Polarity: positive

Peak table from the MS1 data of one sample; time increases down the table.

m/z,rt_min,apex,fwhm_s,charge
686.651,15.71,3.1e1,5,-
654.609,15.71,3.1e1,6,-
601.545,15.71,2.2e1,7,-
625.651,15.71,2.1e1,7,-
576.547,15.72,6.5e1,8,1
510.507,15.72,4.5e1,10,-
616.584,15.72,4.3e1,5,-
526.535,15.72,4.2e1,16,-
496.485,15.72,3.3e1,17,-
523.501,15.72,2.6e1,18,-
718.711,15.72,2.6e1,6,-
594.589,15.73,6.7e1,8,-
365.270,15.73,6.5e1,6,-
610.625,15.73,4.3e1,3,-
520.492,15.73,3.3e1,3,-
145.960,15.73,2.9e1,4,-
702.689,15.73,2.5e1,5,-
639.658,15.73,2.4e1,6,-
622.624,15.74,6.7e1,26,-
564.545,15.74,6.7e1,10,-
650.655,15.74,5.3e1,15,1
607.592,15.74,4.4e1,14,-
688.658,15.74,4.1e1,4,-
182.966,15.74,3.8e1,3,-
498.500,15.74,3.2e1,30,-
665.672,15.74,2.5e1,8,-
1167.690,15.74,2.3e1,5,-
511.503,15.74,2.2e1,7,-
475.236,15.74,2.0e1,5,-
618.600,15.75,5.9e1,16,-
586.536,15.75,3.8e1,11,-
546.497,15.75,3.5e1,25,-
635.625,15.75,3.5e1,18,-
637.635,15.75,3.2e1,5,-
614.569,15.75,3.1e1,6,-
686.663,15.75,2.7e1,6,-
509.488,15.75,2.0e1,4,-
608.609,15.75,6.3e1,12,-
471.247,15.75,3.5e1,26,-
706.708,15.75,2.8e1,3,-
673.648,15.75,2.7e1,4,-
245.881,15.75,2.4e1,11,-
712.661,15.75,2.2e1,4,-
602.569,15.76,5.6e1,10,-
658.615,15.76,4.3e1,5,-
508.268,15.76,4.2e1,5,-
505.251,15.76,3.9e1,13,-
356.191,15.76,3.9e1,3,-
551.534,15.76,3.7e1,14,-
549.513,15.76,3.1e1,10,-
661.651,15.76,2.7e1,4,-
675.656,15.76,2.6e1,8,-
629.579,15.76,2.5e1,4,-
733.454,15.76,2.3e1,5,-
671.620,15.76,2.3e1,6,-
975.564,15.77,6.1e1,3,-
574.525,15.77,3.9e1,4,-
572.522,15.77,3.0e1,10,-
783.569,15.77,2.8e1,4,-
804.547,15.77,2.5e1,4,-
767.459,15.77,2.1e1,3,-
547.497,15.77,1.9e1,8,-
604.581,15.78,6.7e1,15,1
485.337,15.78,4.8e1,6,-
813.502,15.78,4.7e1,4,-
581.589,15.78,3.7e1,5,-
635.641,15.78,3.7e1,4,-
520.482,15.78,3.0e1,3,-
587.537,15.78,3.0e1,6,-
643.589,15.78,2.7e1,8,-
765.477,15.78,2.7e1,9,-
657.608,15.78,2.5e1,4,-
731.435,15.78,2.4e1,4,-
861.482,15.78,2.3e1,5,-
521.480,15.78,2.1e1,4,-
354.192,15.79,7.8e1,5,1
529.250,15.79,5.5e1,19,-
567.571,15.79,4.4e1,5,-
607.421,15.79,3.4e1,2,-
692.694,15.79,3.2e1,5,-
631.601,15.79,2.8e1,5,-
569.590,15.79,2.6e1,10,-
518.472,15.79,2.3e1,9,-
530.470,15.79,1.8e1,6,-
592.583,15.80,7.5e1,10,-
588.547,15.80,5.1e1,23,-
593.579,15.80,4.3e1,26,-
599.415,15.80,4.1e1,4,-
647.635,15.80,4.0e1,4,-
672.643,15.80,3.7e1,11,-
642.594,15.80,3.6e1,9,-
782.572,15.80,3.5e1,16,-
927.245,15.80,2.2e1,16,1
638.654,15.80,6.1e1,11,-
646.618,15.80,5.5e1,6,-
620.604,15.80,5.5e1,5,-
644.602,15.80,4.5e1,8,-
621.611,15.80,4.1e1,7,-
575.534,15.80,3.1e1,13,-
700.676,15.80,2.5e1,6,-
611.624,15.80,2.2e1,7,-
493.238,15.80,2.2e1,9,-
712.672,15.80,2.2e1,5,-
600.550,15.81,4.1e1,4,-
413.265,15.81,3.8e1,5,-
617.574,15.81,3.6e1,6,-
656.608,15.81,3.4e1,8,-
563.537,15.81,3.3e1,5,-
839.497,15.81,2.6e1,4,-
716.713,15.81,2.6e1,9,1
558.496,15.81,2.5e1,5,-
514.528,15.81,1.9e1,7,-
573.508,15.81,1.8e1,3,-
441.310,15.82,7.1e1,4,-
674.652,15.82,4.3e1,10,-
524.408,15.82,2.9e1,5,-
145.956,15.82,2.9e1,14,-
714.688,15.82,2.9e1,12,-
520.491,15.82,2.9e1,3,-
665.669,15.82,2.8e1,3,-
564.552,15.83,8.0e1,16,-
508.477,15.83,3.9e1,3,-
661.638,15.83,2.9e1,3,-
561.522,15.83,2.8e1,11,-
666.672,15.84,5.5e1,5,-
496.488,15.84,2.6e1,5,-
103.957,15.84,2.0e1,13,-
485.343,15.85,5.9e1,9,1
541.552,15.85,2.5e1,9,-
550.533,15.86,7.0e1,10,-
184.984,15.86,6.2e1,4,-
579.566,15.86,5.7e1,15,-
560.520,15.86,4.3e1,13,-
645.604,15.86,3.9e1,6,-
615.568,15.86,2.7e1,4,-
561.513,15.86,2.5e1,9,-
556.585,15.86,2.5e1,5,-
975.557,15.86,2.1e1,4,-
606.598,15.86,7.8e1,17,-
554.563,15.86,6.5e1,34,-
616.577,15.86,5.2e1,9,-
617.586,15.86,3.4e1,3,-
698.659,15.86,2.6e1,7,-
515.365,15.86,2.0e1,4,-
754.706,15.86,1.9e1,6,-
634.627,15.87,7.6e1,31,-
636.635,15.87,6.1e1,4,-
591.556,15.87,5.0e1,11,-
539.535,15.87,3.2e1,15,-
496.481,15.87,3.0e1,9,-
480.445,15.87,2.5e1,4,-
616.419,15.87,2.4e1,4,-
427.288,15.87,1.9e1,5,-
380.212,15.88,5.9e1,6,-
609.609,15.88,4.7e1,7,-
567.569,15.88,4.3e1,6,-
614.561,15.88,4.2e1,14,-
647.621,15.88,4.1e1,12,-
692.708,15.88,4.0e1,10,-
615.400,15.88,3.0e1,4,-
498.496,15.88,2.9e1,6,-
535.502,15.88,2.5e1,9,-
584.596,15.88,2.2e1,4,-
684.645,15.88,2.2e1,4,-
574.535,15.89,5.0e1,9,-
737.485,15.89,4.8e1,4,-
577.549,15.89,3.9e1,22,-
635.622,15.89,3.7e1,5,-
619.424,15.89,2.0e1,5,-
582.588,15.90,5.9e1,15,-
676.678,15.90,5.2e1,4,-
658.631,15.90,4.9e1,4,-
595.589,15.90,4.4e1,7,-
565.546,15.90,4.1e1,11,-
597.609,15.90,3.1e1,5,-
556.571,15.90,3.0e1,9,-
382.210,15.90,2.9e1,4,-
541.546,15.90,1.9e1,4,-
602.560,15.91,5.8e1,10,-
676.667,15.91,5.0e1,16,-
652.664,15.91,4.4e1,3,-
623.630,15.91,3.9e1,7,-
631.593,15.91,3.2e1,13,-
629.589,15.91,2.5e1,4,-
506.460,15.91,1.9e1,3,-
622.618,15.91,6.9e1,7,-
607.593,15.91,4.2e1,10,-
442.318,15.91,2.9e1,4,-
570.588,15.91,2.5e1,5,-
559.498,15.91,2.0e1,7,-
664.670,15.92,5.1e1,8,1
621.606,15.92,3.9e1,6,-
520.487,15.92,2.8e1,8,-
532.479,15.92,2.5e1,7,-
660.641,15.93,5.3e1,25,-
700.668,15.93,3.4e1,4,-
689.666,15.93,2.5e1,4,-
365.106,15.93,1.9e1,8,-
682.626,15.94,3.3e1,9,-
654.608,15.94,3.1e1,6,-
